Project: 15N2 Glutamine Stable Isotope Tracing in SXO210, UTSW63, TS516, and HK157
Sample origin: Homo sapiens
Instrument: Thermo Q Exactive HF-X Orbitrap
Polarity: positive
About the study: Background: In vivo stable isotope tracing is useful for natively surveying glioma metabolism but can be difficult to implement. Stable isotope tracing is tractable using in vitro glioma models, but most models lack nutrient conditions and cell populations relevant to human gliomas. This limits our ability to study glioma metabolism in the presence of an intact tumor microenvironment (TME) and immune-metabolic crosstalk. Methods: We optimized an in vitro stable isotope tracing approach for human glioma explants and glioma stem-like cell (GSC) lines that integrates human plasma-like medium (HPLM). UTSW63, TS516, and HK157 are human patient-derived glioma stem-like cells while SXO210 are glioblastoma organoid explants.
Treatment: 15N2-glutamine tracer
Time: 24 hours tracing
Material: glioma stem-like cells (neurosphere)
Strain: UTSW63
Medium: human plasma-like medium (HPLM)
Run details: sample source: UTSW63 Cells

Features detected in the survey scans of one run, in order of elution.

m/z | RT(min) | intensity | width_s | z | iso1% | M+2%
385.151 | 14.18 | 1.1e5 | 151 | - | - | -
370.120 | 14.18 | 2.0e4 | 11 | - | - | -
351.936 | 14.20 | 1.8e5 | 99 | - | - | -
214.983 | 14.20 | 4.5e4 | 6 | - | - | -
221.070 | 14.20 | 3.3e4 | 39 | - | - | -
163.037 | 14.20 | 3.2e4 | 62 | - | - | -
250.037 | 14.20 | 3.0e4 | 62 | - | - | -
410.920 | 14.20 | 2.2e4 | 11 | - | - | -
422.863 | 14.20 | 2.1e4 | 12 | - | - | -
122.106 | 14.22 | 6.4e4 | 15 | - | - | -
200.967 | 14.22 | 3.0e4 | 16 | - | - | -
84.063 | 14.22 | 2.9e4 | 12 | - | - | -
89.086 | 14.22 | 2.4e4 | 35 | - | - | -
453.870 | 14.22 | 2.4e4 | 42 | - | - | -
205.047 | 14.23 | 1.1e5 | 96 | - | - | -
434.865 | 14.23 | 4.2e4 | 7 | - | - | -
200.893 | 14.23 | 3.7e4 | 5 | - | - | -
195.122 | 14.23 | 3.7e4 | 13 | - | - | -
112.075 | 14.23 | 3.0e4 | 16 | - | - | -
141.065 | 14.23 | 2.8e4 | 13 | - | - | -
176.091 | 14.23 | 2.3e4 | 8 | - | - | -
454.867 | 14.23 | 2.2e4 | 27 | - | - | -
497.919 | 14.23 | 2.2e4 | 6 | - | - | -
406.849 | 14.25 | 6.6e4 | 90 | - | - | -
145.007 | 14.25 | 5.0e4 | 14 | - | - | -
281.050 | 14.25 | 3.8e4 | 22 | - | - | -
121.101 | 14.25 | 3.0e4 | 43 | - | - | -
139.050 | 14.25 | 2.8e4 | 19 | - | - | -
149.059 | 14.25 | 2.3e4 | 21 | - | - | -
234.917 | 14.25 | 2.2e4 | 14 | - | - | -
160.016 | 14.25 | 1.9e4 | 11 | - | - | -
502.833 | 14.25 | 1.9e4 | 12 | - | - | -
81.070 | 14.27 | 2.2e5 | 275 | - | - | -
123.079 | 14.27 | 3.1e4 | 16 | - | - | -
254.979 | 14.27 | 3.1e4 | 11 | - | - | -
455.813 | 14.27 | 2.7e4 | 21 | - | - | -
158.081 | 14.27 | 2.7e4 | 9 | - | - | -
218.948 | 14.27 | 2.3e4 | 15 | - | - | -
118.065 | 14.27 | 2.2e4 | 8 | - | - | -
116.106 | 14.27 | 2.0e4 | 21 | - | - | -
144.023 | 14.29 | 2.0e5 | 92 | - | - | -
239.026 | 14.29 | 9.0e4 | 29 | - | - | -
163.017 | 14.29 | 8.2e4 | 61 | - | - | -
125.071 | 14.29 | 6.1e4 | 21 | - | - | -
316.949 | 14.29 | 5.5e4 | 16 | - | - | -
388.991 | 14.29 | 5.3e4 | 11 | - | - | -
232.060 | 14.29 | 4.0e4 | 14 | - | - | -
690.793 | 14.29 | 3.9e4 | 40 | - | - | -
142.034 | 14.29 | 2.9e4 | 40 | - | - | -
144.982 | 14.29 | 2.7e4 | 16 | - | - | -
300.940 | 14.29 | 2.1e4 | 29 | - | - | -
372.865 | 14.29 | 2.0e4 | 14 | - | - | -
137.132 | 14.31 | 1.7e5 | 307 | - | - | -
295.102 | 14.31 | 1.7e5 | 157 | - | - | -
161.049 | 14.31 | 1.3e5 | 92 | - | - | -
409.920 | 14.31 | 1.2e5 | 88 | - | - | -
74.060 | 14.31 | 1.1e5 | 42 | - | - | -
145.097 | 14.31 | 6.6e4 | 8 | - | - | -
180.086 | 14.31 | 6.0e4 | 7 | - | - | -
220.966 | 14.31 | 5.5e4 | 20 | - | - | -
802.755 | 14.31 | 4.3e4 | 98 | - | - | -
204.097 | 14.31 | 4.1e4 | 11 | - | - | -
296.101 | 14.31 | 3.8e4 | 47 | - | - | -
454.856 | 14.31 | 3.2e4 | 16 | - | - | -
293.097 | 14.31 | 3.1e4 | 20 | - | - | -
107.085 | 14.31 | 2.5e4 | 15 | - | - | -
188.038 | 14.31 | 2.5e4 | 12 | - | - | -
147.076 | 14.31 | 2.4e4 | 21 | - | - | -
312.943 | 14.31 | 2.3e4 | 14 | - | - | -
258.021 | 14.33 | 1.0e5 | 63 | - | - | -
496.866 | 14.33 | 7.9e4 | 75 | - | - | -
206.066 | 14.33 | 4.6e4 | 14 | - | - | -
147.112 | 14.33 | 4.2e4 | 33 | - | - | -
169.133 | 14.33 | 3.1e4 | 19 | - | - | -
542.814 | 14.33 | 2.9e4 | 27 | - | - | -
266.865 | 14.33 | 2.9e4 | 37 | - | - | -
480.851 | 14.33 | 2.7e4 | 21 | - | - | -
115.086 | 14.33 | 2.1e4 | 8 | - | - | -
119.081 | 14.35 | 6.2e4 | 36 | - | - | -
186.039 | 14.35 | 3.4e4 | 13 | - | - | -
252.048 | 14.35 | 3.2e4 | 12 | - | - | -
268.131 | 14.35 | 3.0e4 | 30 | - | - | -
786.780 | 14.35 | 2.9e4 | 23 | - | - | -
194.997 | 14.35 | 2.5e4 | 25 | - | - | -
239.138 | 14.35 | 2.5e4 | 28 | - | - | -
128.107 | 14.35 | 2.1e4 | 14 | - | - | -
105.042 | 14.35 | 2.0e4 | 9 | - | - | -
170.128 | 14.37 | 2.7e5 | 15 | - | - | -
132.076 | 14.37 | 9.4e4 | 15 | - | - | -
484.827 | 14.37 | 7.1e4 | 14 | - | - | -
219.026 | 14.37 | 5.7e4 | 19 | - | - | -
143.106 | 14.37 | 3.8e4 | 30 | - | - | -
274.943 | 14.37 | 3.7e4 | 30 | - | - | -
88.021 | 14.37 | 3.4e4 | 56 | - | - | -
122.096 | 14.37 | 3.4e4 | 20 | - | - | -
117.065 | 14.37 | 3.4e4 | 19 | - | - | -
300.961 | 14.37 | 3.1e4 | 40 | - | - | -
842.689 | 14.37 | 2.1e4 | 11 | - | - | -
207.158 | 14.37 | 2.0e4 | 8 | - | - | -
223.063 | 14.39 | 2.2e5 | 157 | - | - | -
